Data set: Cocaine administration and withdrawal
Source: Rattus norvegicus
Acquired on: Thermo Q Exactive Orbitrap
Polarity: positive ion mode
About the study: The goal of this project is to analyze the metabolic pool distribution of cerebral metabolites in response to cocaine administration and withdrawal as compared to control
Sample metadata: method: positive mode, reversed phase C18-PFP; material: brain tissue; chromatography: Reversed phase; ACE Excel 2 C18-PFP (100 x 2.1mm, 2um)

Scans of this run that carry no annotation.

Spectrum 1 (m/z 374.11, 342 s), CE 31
mzs = [339.28, 357.18];
intensities = [28.2, 100.0];

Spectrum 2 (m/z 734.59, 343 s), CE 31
mzs = [425.05, 427.32, 439.30, 471.31, 573.49, 585.56, 659.37, 660.75, 671.54, 673.60, 690.80, 700.98, 701.64, 702.48, 703.48, 715.66, 716.71, 717.41];
intensities = [23.5, 16.8, 22.9, 28.3, 14.8, 14.8, 17.2, 15.5, 14.8, 14.7, 22.6, 20.6, 64.5, 30.9, 24.1, 100.0, 15.2, 31.0];

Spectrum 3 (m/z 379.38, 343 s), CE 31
mzs = [145.09, 145.97, 189.03, 195.35, 200.08, 216.61, 279.04, 287.25, 289.18, 329.03, 346.46, 347.30, 360.94, 361.84];
intensities = [36.7, 9.1, 21.7, 17.5, 17.4, 6.9, 21.1, 9.4, 35.2, 8.0, 6.6, 22.8, 100.0, 85.6];

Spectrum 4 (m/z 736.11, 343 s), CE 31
mzs = [519.45, 533.71, 652.58, 665.63, 673.74, 675.24, 677.50, 689.76, 690.50, 702.87, 703.63, 704.52, 705.33, 716.77, 717.72, 718.64, 719.51, 734.44];
intensities = [21.4, 19.9, 20.2, 23.1, 25.4, 26.8, 44.9, 19.6, 20.0, 100.0, 62.5, 31.2, 24.2, 85.4, 33.5, 42.1, 20.9, 60.6];

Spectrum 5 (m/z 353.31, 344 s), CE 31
mzs = [177.16, 178.20, 179.33, 191.11, 192.99, 215.28, 218.32, 219.04, 225.25, 275.52, 298.31, 311.44, 321.21, 322.03, 325.62, 333.86, 335.34, 351.35];
intensities = [19.0, 16.5, 14.4, 13.3, 17.5, 22.8, 19.0, 41.9, 20.9, 18.8, 14.6, 16.0, 58.1, 13.8, 15.0, 16.9, 100.0, 16.6];

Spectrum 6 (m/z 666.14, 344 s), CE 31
mzs = [319.59, 369.40, 385.45, 477.43, 485.47, 491.31, 559.58, 579.42, 603.87, 604.76, 608.42, 621.14, 633.33, 634.22, 646.80, 647.52, 648.68, 649.50];
intensities = [9.2, 9.5, 13.5, 13.4, 9.1, 19.5, 9.4, 9.2, 20.1, 39.6, 17.2, 17.2, 64.2, 14.0, 29.4, 100.0, 55.7, 17.6];

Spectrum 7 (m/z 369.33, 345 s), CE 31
mzs = [135.20, 147.16, 149.16, 161.11, 175.15, 189.26, 201.22, 203.22, 215.26, 217.26, 229.23, 233.28, 243.23, 247.22, 257.23, 259.20, 273.33, 287.25];
intensities = [65.7, 62.6, 35.6, 84.2, 47.7, 58.6, 23.7, 60.6, 48.2, 31.3, 41.4, 60.4, 100.0, 24.3, 66.9, 65.7, 43.7, 59.4];

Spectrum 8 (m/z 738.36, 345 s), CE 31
mzs = [216.69, 288.24, 288.95, 359.83, 360.91, 432.20, 432.91, 504.19, 505.00, 576.24, 577.10, 648.28, 649.15, 720.36, 721.19];
intensities = [3.7, 15.3, 100.0, 5.2, 45.0, 12.2, 43.3, 16.8, 36.7, 5.3, 24.1, 9.6, 13.2, 11.8, 87.9];

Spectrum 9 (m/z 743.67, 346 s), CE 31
mzs = [289.86, 311.01, 362.22, 559.41, 577.97, 600.59, 601.39, 631.23, 671.65, 672.74, 674.29, 693.27, 696.95, 699.50, 707.26, 710.94, 725.29, 726.19];
intensities = [14.7, 14.7, 24.9, 12.9, 16.5, 13.1, 15.1, 12.6, 30.2, 31.5, 15.4, 14.3, 13.1, 20.6, 27.1, 12.8, 100.0, 38.5];

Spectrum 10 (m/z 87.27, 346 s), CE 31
mzs = [55.05, 57.06, 69.06];
intensities = [100.0, 7.6, 57.4];

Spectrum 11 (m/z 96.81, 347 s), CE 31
mzs = [55.07, 56.11, 69.15, 79.08];
intensities = [59.5, 8.5, 66.9, 100.0];

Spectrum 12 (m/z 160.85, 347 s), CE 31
mzs = [101.10, 117.07, 119.09, 128.17, 129.03, 133.12, 142.07, 143.08, 144.10];
intensities = [3.3, 10.5, 4.8, 17.0, 100.0, 6.5, 7.1, 13.9, 4.3];

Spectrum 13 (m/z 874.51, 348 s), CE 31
mzs = [573.48, 574.79, 575.52, 576.56, 577.50, 599.48, 600.54, 601.50, 602.57, 837.66, 838.70, 855.64, 856.63, 857.71];
intensities = [13.5, 7.0, 46.1, 15.9, 6.1, 50.1, 18.8, 14.9, 5.9, 7.3, 4.9, 100.0, 53.4, 9.2];

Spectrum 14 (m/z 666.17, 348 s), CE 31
mzs = [273.47, 345.23, 346.42, 409.20, 428.29, 477.39, 505.34, 603.56, 604.68, 632.16, 633.41, 634.51, 635.50, 637.67, 646.93, 647.58, 648.43, 649.13];
intensities = [14.2, 100.0, 29.0, 33.7, 21.3, 28.6, 33.2, 25.3, 23.4, 18.3, 63.8, 42.4, 17.2, 14.8, 32.8, 61.1, 24.2, 35.8];

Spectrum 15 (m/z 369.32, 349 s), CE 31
mzs = [135.18, 147.18, 149.12, 161.16, 175.24, 189.17, 203.15, 215.21, 217.31, 219.28, 229.20, 233.18, 243.28, 257.27, 259.29, 273.22, 287.30, 313.27];
intensities = [63.1, 60.8, 33.3, 74.7, 52.3, 57.0, 68.8, 49.0, 25.2, 24.8, 31.5, 59.6, 100.0, 65.4, 67.7, 39.5, 68.1, 22.6];

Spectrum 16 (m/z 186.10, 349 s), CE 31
mzs = [110.12, 111.10, 123.06, 125.01, 126.14, 139.11, 141.22, 143.16, 149.14, 151.03, 153.03, 154.12, 155.07, 157.13, 167.08, 168.08, 169.08, 170.03];
intensities = [100.0, 8.1, 9.3, 10.1, 8.2, 14.1, 6.2, 8.6, 8.7, 7.0, 68.9, 13.3, 5.3, 12.2, 94.1, 35.6, 62.3, 4.0];

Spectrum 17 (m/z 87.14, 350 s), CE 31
mzs = [55.10, 57.05, 69.07];
intensities = [100.0, 10.4, 69.8];

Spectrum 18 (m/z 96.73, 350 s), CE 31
mzs = [55.10, 69.15, 79.02];
intensities = [100.0, 90.1, 13.2];

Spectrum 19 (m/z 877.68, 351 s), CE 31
mzs = [573.48, 575.48, 576.52, 577.45, 578.46, 595.55, 597.48, 598.43, 599.45, 600.54, 601.54, 602.51, 621.47, 622.46, 623.47, 624.44, 858.60, 859.65];
intensities = [4.8, 34.4, 14.8, 5.5, 5.1, 10.6, 100.0, 22.9, 18.2, 7.2, 8.2, 7.7, 80.7, 19.1, 10.4, 4.0, 26.0, 5.0];

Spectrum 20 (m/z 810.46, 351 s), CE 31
mzs = [288.24, 288.90, 360.20, 360.97, 432.78, 504.02, 505.03, 551.26, 552.27, 553.37, 576.31, 577.06, 648.98, 720.93, 749.47, 750.45, 792.41, 793.19];
intensities = [15.2, 100.0, 12.6, 41.9, 82.3, 12.4, 55.4, 28.2, 57.1, 12.7, 14.4, 28.4, 23.5, 21.8, 36.1, 17.0, 22.5, 77.4];

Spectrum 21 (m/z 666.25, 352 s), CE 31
mzs = [381.29, 409.29, 410.57, 437.43, 477.52, 485.27, 491.17, 505.29, 523.50, 604.71, 605.54, 606.70, 609.29, 633.37, 634.65, 636.98, 647.58, 648.83];
intensities = [17.2, 100.0, 14.9, 18.4, 59.7, 17.1, 29.6, 49.7, 17.0, 54.7, 17.5, 18.4, 24.3, 54.3, 24.1, 23.7, 80.3, 42.2];

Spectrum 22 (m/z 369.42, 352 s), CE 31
mzs = [135.17, 147.09, 149.19, 161.20, 175.26, 189.14, 203.20, 205.16, 215.26, 219.13, 229.25, 233.20, 243.28, 247.18, 257.27, 259.16, 273.31, 287.25];
intensities = [56.7, 48.5, 36.5, 82.4, 35.7, 53.6, 53.2, 24.4, 49.0, 23.3, 30.2, 67.7, 100.0, 24.4, 56.7, 61.4, 38.9, 56.6];

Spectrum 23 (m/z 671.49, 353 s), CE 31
mzs = [303.22, 369.36, 653.07];
intensities = [100.0, 8.6, 4.0];

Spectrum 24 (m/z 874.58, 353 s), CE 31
mzs = [573.48, 574.74, 575.52, 576.49, 577.54, 599.45, 600.53, 601.54, 602.55, 837.61, 838.66, 855.63, 856.61, 857.77];
intensities = [10.3, 7.4, 42.3, 18.9, 6.8, 46.1, 19.7, 10.1, 4.5, 6.8, 4.4, 100.0, 48.4, 11.3];

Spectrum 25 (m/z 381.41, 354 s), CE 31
mzs = [167.04, 180.82, 193.15, 219.26, 251.16, 267.20, 318.10, 319.44, 320.33, 321.56, 324.43, 339.17, 348.51, 349.38, 350.38, 363.32, 364.27, 367.14];
intensities = [17.4, 10.4, 12.2, 16.5, 18.8, 13.4, 23.3, 22.0, 11.9, 10.2, 13.8, 56.8, 27.0, 79.5, 12.3, 100.0, 58.6, 18.0];

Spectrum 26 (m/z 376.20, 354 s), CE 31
mzs = [359.02];
intensities = [100.0];

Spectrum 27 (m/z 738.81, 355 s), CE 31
mzs = [423.16, 472.99, 544.63, 597.58, 673.40, 674.25, 679.52, 691.79, 695.36, 696.16, 703.52, 705.53, 706.50, 707.42, 719.44, 720.61, 721.57, 738.76];
intensities = [9.7, 8.8, 8.7, 15.8, 9.9, 35.5, 20.6, 9.9, 100.0, 10.5, 19.9, 49.0, 28.5, 15.0, 17.8, 13.7, 16.2, 13.4];

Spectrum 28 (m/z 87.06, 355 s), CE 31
mzs = [55.07, 57.16, 69.07, 87.03];
intensities = [100.0, 9.5, 56.4, 3.7];

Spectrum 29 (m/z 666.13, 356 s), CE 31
mzs = [321.39, 323.19, 324.13, 397.29, 398.26, 477.59, 591.52, 603.62, 604.65, 605.49, 621.64, 633.59, 634.43, 635.42, 646.97, 647.71, 648.65, 649.81];
intensities = [52.1, 30.6, 21.7, 28.3, 39.9, 21.9, 35.0, 28.6, 80.4, 28.2, 37.0, 57.6, 31.3, 36.5, 45.9, 100.0, 28.4, 23.3];

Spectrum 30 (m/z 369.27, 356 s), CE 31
mzs = [135.22, 147.13, 149.15, 161.20, 175.17, 189.17, 201.11, 203.23, 215.15, 217.28, 229.23, 233.21, 243.27, 247.31, 257.20, 259.30, 273.28, 287.35];
intensities = [55.9, 57.8, 41.5, 77.5, 37.4, 63.7, 24.7, 52.6, 51.7, 24.8, 40.3, 71.9, 100.0, 23.8, 62.6, 69.7, 40.0, 73.7];
